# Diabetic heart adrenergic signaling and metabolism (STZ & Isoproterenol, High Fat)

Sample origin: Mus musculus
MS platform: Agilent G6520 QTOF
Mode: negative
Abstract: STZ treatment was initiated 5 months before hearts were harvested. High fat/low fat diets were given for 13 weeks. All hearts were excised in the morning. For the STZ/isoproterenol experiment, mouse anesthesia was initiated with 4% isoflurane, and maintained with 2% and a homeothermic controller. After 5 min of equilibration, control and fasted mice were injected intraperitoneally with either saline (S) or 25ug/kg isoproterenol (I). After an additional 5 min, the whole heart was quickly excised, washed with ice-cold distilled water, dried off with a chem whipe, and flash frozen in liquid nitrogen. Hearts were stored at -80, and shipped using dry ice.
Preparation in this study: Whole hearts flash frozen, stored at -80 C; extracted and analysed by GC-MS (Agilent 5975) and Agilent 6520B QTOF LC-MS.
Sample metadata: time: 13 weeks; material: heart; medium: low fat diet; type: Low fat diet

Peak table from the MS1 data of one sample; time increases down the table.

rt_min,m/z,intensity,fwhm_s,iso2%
22.51,179.026,1.2e3,10,-
22.51,197.950,9.4e2,8,-
22.53,293.991,2.4e3,11,-
22.53,134.034,2.0e3,10,-
22.53,196.032,1.3e3,8,-
22.53,417.089,1.1e3,11,-
22.53,147.026,1.0e3,12,-
22.53,449.943,1.0e3,9,-
22.53,85.028,9.5e2,8,-
22.55,450.938,3.2e3,13,24
22.55,456.958,3.0e3,11,-
22.55,300.010,2.3e3,11,-
22.56,377.986,3.7e3,12,-
22.56,455.964,1.1e3,11,-
22.56,661.057,9.0e2,9,-
22.56,461.260,9.0e2,27,-
22.58,528.912,8.8e2,13,-
22.60,742.053,2.4e3,9,-
22.60,620.009,2.0e3,12,-
22.60,116.956,1.1e3,7,-
22.63,176.893,8.0e2,12,-
22.66,440.866,8.2e2,4,-
22.71,332.853,8.4e2,4,-
22.73,184.982,1.2e3,10,-
22.73,461.266,8.0e2,14,-
22.76,314.899,1.0e3,8,-
22.80,194.906,3.1e3,35,-
22.80,274.874,1.2e3,6,-
22.85,332.850,1.1e3,5,-
22.86,196.971,2.1e3,7,-
22.91,352.851,1.1e3,70,-
22.91,407.272,9.6e2,89,-
22.95,156.942,1.5e3,63,-
22.95,168.986,9.4e2,9,-
22.96,461.266,9.2e2,13,-
22.99,364.881,2.0e3,142,-
23.01,268.895,8.3e2,88,-
23.03,828.982,8.7e2,10,-
23.04,293.885,1.1e3,45,-
23.04,176.041,9.2e2,69,-
23.06,330.911,8.0e2,7,-
23.09,280.231,7.9e2,40,-
23.11,337.889,1.2e3,14,-
23.11,603.954,1.1e3,8,-
23.13,214.909,2.2e3,102,-
23.16,366.881,1.3e3,58,-
23.16,397.857,9.4e2,56,-
23.16,332.855,8.8e2,11,-
23.18,272.877,2.6e3,203,-
23.24,440.863,1.3e3,66,-
23.28,194.910,2.4e3,13,-
23.29,176.041,8.8e2,57,-
23.31,433.285,8.2e2,16,-
23.31,280.229,7.9e2,44,-
23.33,260.913,1.2e3,86,-
23.34,122.966,1.8e3,254,-
23.34,156.940,1.6e3,24,-
23.36,324.930,3.2e3,9,-
23.36,168.978,3.2e3,9,-
23.36,603.950,1.1e3,19,-
23.38,246.952,1.3e3,10,-
23.38,166.970,8.6e2,5,-
23.39,78.957,2.0e3,9,-
23.39,402.906,1.6e3,10,-
23.39,150.967,1.3e3,7,-
23.39,228.942,1.0e3,9,-
23.41,138.937,1.1e3,38,-
23.43,330.908,8.2e2,16,-
23.44,256.231,8.2e2,82,-
23.48,194.903,2.7e3,11,-
23.48,603.945,8.6e2,8,-
23.48,332.852,8.6e2,30,-
23.53,209.929,7.9e2,102,-
23.54,357.082,8.9e2,42,-
23.56,260.914,1.1e3,18,-
23.56,713.155,1.1e3,10,-
23.56,603.953,1.1e3,4,-
23.58,356.076,1.2e3,6,-
23.59,259.915,1.4e3,98,-
23.62,259.918,1.2e3,8,-
23.62,293.884,1.1e3,58,-
23.64,380.895,9.4e2,44,-
23.69,330.909,9.2e2,10,-
23.71,370.861,1.1e3,65,-
23.74,418.102,1.9e3,11,-
23.76,234.917,3.9e3,150,-
23.79,288.903,4.0e3,145,-
23.79,412.820,8.2e2,19,-
23.84,194.911,2.3e3,6,-
23.84,335.895,1.5e3,92,-
23.87,398.856,1.0e3,15,-
23.89,310.895,2.8e3,242,-
23.89,332.853,8.2e2,30,-
23.94,138.937,1.1e3,42,-
23.96,366.884,9.8e2,11,-
23.97,260.912,1.0e3,17,-
24.01,194.913,2.1e3,11,-
24.06,347.032,1.2e3,8,-
24.07,311.900,1.1e3,142,-
24.07,280.232,8.1e2,25,-
24.09,350.850,7.8e2,7,-
24.12,398.853,8.8e2,6,-
24.19,282.246,8.1e2,21,-
24.21,370.864,1.0e3,16,-
24.22,191.015,1.7e3,23,-
24.22,534.798,1.2e3,30,-
24.24,474.832,1.8e3,27,-
24.24,116.956,1.7e3,91,-
24.24,229.006,1.5e3,75,-
24.24,256.230,8.5e2,52,-
24.24,469.968,8.1e2,6,-
24.25,194.901,2.3e3,13,-
24.25,503.987,2.0e3,11,-
24.25,463.965,1.9e3,12,-
24.25,156.942,1.7e3,147,-
24.25,456.821,1.4e3,16,-
24.25,347.032,1.3e3,14,-
24.25,346.049,1.2e3,12,-
24.25,357.079,1.2e3,12,-
24.25,372.961,1.1e3,20,-
24.25,581.955,9.6e2,10,-
24.25,483.969,8.4e2,9,-
24.25,408.001,8.4e2,9,-
24.27,347.036,1.5e3,23,-
24.29,262.999,3.8e3,27,-
24.29,408.007,8.3e2,8,-
24.30,395.859,9.7e2,77,-
24.30,433.286,8.1e2,66,-
24.32,603.948,1.1e3,166,-
24.34,398.854,1.0e3,31,-
24.37,350.852,9.1e2,49,-
24.42,395.862,8.7e2,7,-
24.44,345.001,2.2e3,7,-
24.44,360.961,9.3e2,11,-
24.45,338.981,3.8e3,11,-
24.49,260.913,1.4e3,57,-
24.50,938.979,8.4e2,54,-
24.54,214.909,1.9e3,38,-
24.67,440.863,1.4e3,88,-
24.69,350.850,8.5e2,22,-
24.69,546.060,8.4e2,26,-
24.72,535.073,2.7e3,29,-
24.72,332.851,8.8e2,14,-
24.75,116.957,1.7e3,82,-
24.77,350.854,7.7e2,17,-
24.80,535.572,1.2e3,28,-
24.80,176.040,9.9e2,82,-
24.82,194.915,1.9e3,17,-
24.82,938.978,8.8e2,110,-
24.87,347.040,1.1e3,19,-
24.89,194.907,2.5e3,11,-
24.89,352.850,1.6e3,76,23
24.92,412.816,1.0e3,66,-
24.93,191.015,1.2e3,34,-
24.93,251.501,1.1e3,14,-
24.95,290.490,3.6e3,14,-
24.95,500.010,2.7e3,11,-
24.95,172.520,2.2e3,13,-
24.95,299.494,2.1e3,14,-
24.95,274.875,1.8e3,150,-
24.95,293.884,1.7e3,26,-
24.95,599.997,1.4e3,13,-
24.95,506.017,1.4e3,12,-
24.95,230.910,9.7e2,83,-
24.95,504.010,8.4e2,6,-
24.95,566.020,7.9e2,8,-
24.95,115.001,7.9e2,13,-
24.97,346.047,2.8e3,13,-
24.97,581.983,2.3e3,11,21
24.97,269.512,2.2e3,12,-
24.97,312.492,1.6e3,10,-
24.97,677.971,1.2e3,10,-
24.98,338.483,2.7e3,14,-
24.98,206.063,1.8e3,13,-
24.98,294.879,1.3e3,12,-
24.98,78.957,9.1e2,14,-
24.98,250.052,8.0e2,12,-
24.98,456.821,7.7e2,51,-
25.00,382.091,2.1e3,14,-
25.00,266.083,1.6e3,14,-
25.00,370.861,1.4e3,105,-
25.00,377.468,9.8e2,12,-
25.00,562.012,8.8e2,12,-
25.02,294.883,1.4e3,130,-
25.02,290.991,1.2e3,11,-
25.02,329.478,1.0e3,13,-
25.02,280.229,9.6e2,42,-
25.03,380.898,8.9e2,43,-
25.07,174.951,2.0e3,117,-
25.07,311.896,9.0e2,8,-
25.17,347.033,1.0e3,36,-
25.17,256.228,9.4e2,23,-
25.22,259.915,1.7e3,224,-
25.27,318.879,9.5e2,186,-
25.27,268.893,8.9e2,19,-
25.28,194.919,1.6e3,11,-
25.33,330.903,9.9e2,12,-
25.37,155.943,1.6e3,264,-
25.37,841.950,1.5e3,721,-
25.37,338.888,1.3e3,128,-
25.38,959.953,8.3e2,176,-
25.40,380.895,8.7e2,18,-
25.42,173.953,2.1e3,293,-
25.42,311.898,9.8e2,14,-
25.45,366.880,1.1e3,83,-
25.45,229.006,8.6e2,24,-
25.52,274.875,1.5e3,32,-
25.53,828.972,1.2e3,115,-
25.53,462.057,8.4e2,29,-
25.55,1121.997,9.2e2,402,-
25.56,332.854,9.1e2,27,-
25.58,194.901,1.6e3,5,-
25.58,229.004,8.3e2,5,-
25.63,335.894,1.8e3,145,-
25.63,534.797,8.5e2,47,47
25.70,396.856,3.6e3,232,-
25.70,256.231,8.0e2,39,-
25.73,191.016,8.1e2,29,-
25.78,176.923,9.2e2,15,-
25.80,514.940,8.4e2,8,-
25.83,380.897,8.6e2,83,-
25.83,268.895,8.5e2,49,-
25.86,397.856,1.3e3,153,-
25.88,194.915,1.7e3,10,-
25.88,380.892,8.6e2,27,-
25.90,311.900,1.1e3,73,-
25.91,287.904,1.1e3,8,-
25.91,366.880,1.0e3,54,-
25.95,260.914,1.3e3,118,-
25.98,214.909,2.4e3,119,-
26.00,257.918,2.1e3,218,-
26.00,314.898,1.3e3,201,-
26.00,456.821,8.0e2,31,-
26.05,347.031,8.7e2,18,-
26.06,330.910,1.1e3,20,-
26.10,198.950,2.5e3,306,-
26.10,116.957,1.7e3,92,-
26.13,312.900,2.6e3,258,-
26.13,156.942,1.4e3,33,-
26.13,338.889,1.3e3,66,-
26.16,136.933,3.9e3,326,-
26.16,474.833,1.4e3,62,-
26.18,395.860,9.9e2,96,-
26.19,337.891,1.8e3,235,-
26.19,276.925,7.7e2,31,-
26.23,440.863,1.3e3,74,-
26.26,176.042,1.0e3,49,-
26.26,313.901,7.9e2,44,-
26.28,506.985,9.7e2,8,-
26.28,534.798,9.5e2,51,-
26.29,274.875,1.4e3,44,-
26.33,332.853,9.8e2,27,-
26.33,461.261,9.6e2,11,-
26.34,364.882,1.7e3,43,-
26.39,350.852,9.3e2,92,-
26.41,744.064,1.0e3,7,-
26.41,330.852,8.0e2,18,-
26.44,744.071,1.2e3,10,-
26.46,138.936,8.0e2,12,-
26.48,332.852,1.1e3,21,-
26.49,194.906,3.1e3,30,-
26.49,447.996,2.8e3,11,-
26.49,527.957,2.2e3,40,-
26.49,664.323,7.7e2,10,-
26.51,473.271,1.2e3,17,-
26.53,487.271,1.8e3,8,-
26.53,461.267,1.8e3,12,-
26.53,432.255,1.5e3,21,-
26.53,191.015,1.1e3,35,-
26.54,592.310,9.4e2,8,-
26.54,134.043,8.1e2,12,-
26.54,651.346,7.9e2,4,-
26.56,607.365,1.5e3,12,-
26.56,489.269,1.4e3,59,-
26.56,448.257,8.2e2,8,-
26.56,275.096,7.8e2,13,-
26.56,649.331,7.7e2,18,-
26.58,506.981,1.6e3,26,-
26.58,681.336,8.5e2,35,-
26.58,626.320,8.3e2,7,-
26.58,619.326,8.0e2,29,-
26.59,661.359,1.2e3,11,-
26.59,635.339,1.2e3,8,-
26.59,475.286,1.0e3,15,-
26.59,682.344,9.0e2,10,-
26.59,674.345,8.6e2,10,-
26.59,683.333,8.4e2,20,-
26.59,739.360,8.0e2,8,-
26.61,416.259,1.4e3,38,-
26.61,701.361,1.1e3,19,-
26.61,751.354,8.1e2,16,-
26.63,727.354,1.1e3,24,-
26.63,711.339,9.5e2,14,-
26.63,709.342,8.5e2,18,-
26.63,502.266,7.7e2,8,-
26.64,210.926,2.9e3,121,-
26.64,487.274,2.1e3,47,-
26.64,699.369,1.8e3,12,-
26.64,503.269,1.3e3,33,-
26.64,501.261,1.0e3,34,-
26.64,729.361,9.1e2,22,-
26.64,675.343,8.7e2,8,-
26.66,461.272,2.0e3,10,-
26.66,753.359,1.2e3,21,-
26.66,637.336,9.1e2,15,-
26.66,268.896,8.7e2,52,-
26.66,691.346,8.0e2,7,-
26.68,643.347,1.2e3,27,-
26.68,663.337,1.1e3,36,-
26.68,435.268,9.9e2,23,-
26.68,811.391,8.4e2,17,-
26.69,617.338,1.4e3,18,-
26.69,673.349,1.3e3,36,-
26.69,675.351,1.0e3,27,-
26.69,475.292,9.8e2,25,-
26.69,700.366,9.1e2,18,-
26.69,463.267,8.7e2,34,-
26.71,983.987,1.4e3,11,-
26.71,459.298,1.2e3,29,-
26.71,697.339,1.2e3,27,-
26.71,435.273,1.0e3,32,-
26.71,645.344,9.2e2,14,-
26.73,501.255,9.5e2,11,-
26.73,462.267,8.9e2,4,-
26.73,515.269,8.1e2,22,-
26.73,574.301,7.8e2,23,-
26.73,209.927,7.7e2,22,-
26.74,433.286,3.3e3,40,-
26.74,257.919,2.2e3,77,-
26.74,601.313,1.3e3,10,-
26.74,581.353,1.3e3,37,-
26.74,311.901,9.2e2,31,-
26.74,309.096,8.9e2,31,-
26.76,636.310,1.6e3,8,-
26.76,242.170,1.4e3,8,-
26.76,337.890,1.3e3,42,-
26.78,609.296,2.0e3,9,-
26.78,461.267,1.8e3,31,-
26.78,272.879,1.4e3,9,-
26.78,405.153,1.1e3,4,-
26.78,434.283,1.1e3,34,-
26.78,174.056,8.8e2,38,-
26.78,618.335,8.2e2,9,-
26.79,407.271,2.1e3,48,-
26.79,396.857,1.5e3,22,-
26.79,737.353,8.6e2,15,-
26.81,157.119,1.9e3,13,-
26.81,449.281,1.7e3,45,-
26.81,330.908,9.3e2,13,-
26.82,509.120,1.1e3,6,-
26.82,403.006,1.1e3,16,-
26.82,393.025,9.9e2,11,-
26.82,429.002,8.0e2,11,-
26.84,679.205,1.6e3,6,59
26.84,563.106,1.6e3,7,-
26.84,383.060,8.9e2,10,-
26.84,452.989,8.4e2,11,-
26.84,301.150,8.3e2,6,-
26.84,590.270,8.3e2,10,-
26.84,146.024,7.8e2,31,-
26.86,589.259,2.5e3,12,-
26.86,390.244,1.0e3,42,-
26.86,314.897,8.3e2,32,-
26.87,735.352,8.5e2,20,-
26.87,445.277,8.0e2,14,-
26.87,488.280,7.9e2,12,-
26.87,469.935,7.8e2,37,-
26.89,447.265,1.8e3,44,-
26.89,287.085,8.3e2,7,-
26.91,171.133,1.9e3,12,-
26.91,401.041,1.6e3,15,-
26.91,280.976,1.3e3,8,-
26.91,247.038,9.0e2,34,-
26.92,563.245,3.7e3,12,-
26.92,611.302,2.7e3,12,-
26.92,176.040,1.3e3,32,-
26.92,479.285,1.1e3,31,-
26.94,473.273,9.0e2,15,-
26.96,399.044,3.0e3,15,-
26.96,287.092,1.5e3,11,-
26.97,330.971,1.5e3,11,-
26.99,357.082,1.2e3,65,-
27.01,380.967,2.7e3,8,-
27.02,430.964,2.7e3,10,-
27.04,494.960,1.5e3,7,-
27.04,174.055,9.9e2,16,-
27.06,667.306,1.6e3,10,-
27.06,110.998,1.0e3,7,-
27.06,379.067,8.8e2,15,-
27.07,480.960,2.6e3,8,-
27.07,544.954,1.2e3,8,-
27.07,199.165,1.1e3,13,-
27.11,325.020,1.2e3,14,-
27.11,327.224,1.1e3,16,-
27.11,423.032,1.0e3,14,-
27.16,210.928,1.7e3,7,-
27.16,645.318,1.6e3,25,-
27.17,581.339,7.9e2,7,-
27.19,309.165,1.3e3,7,-
27.19,247.041,9.5e2,13,-
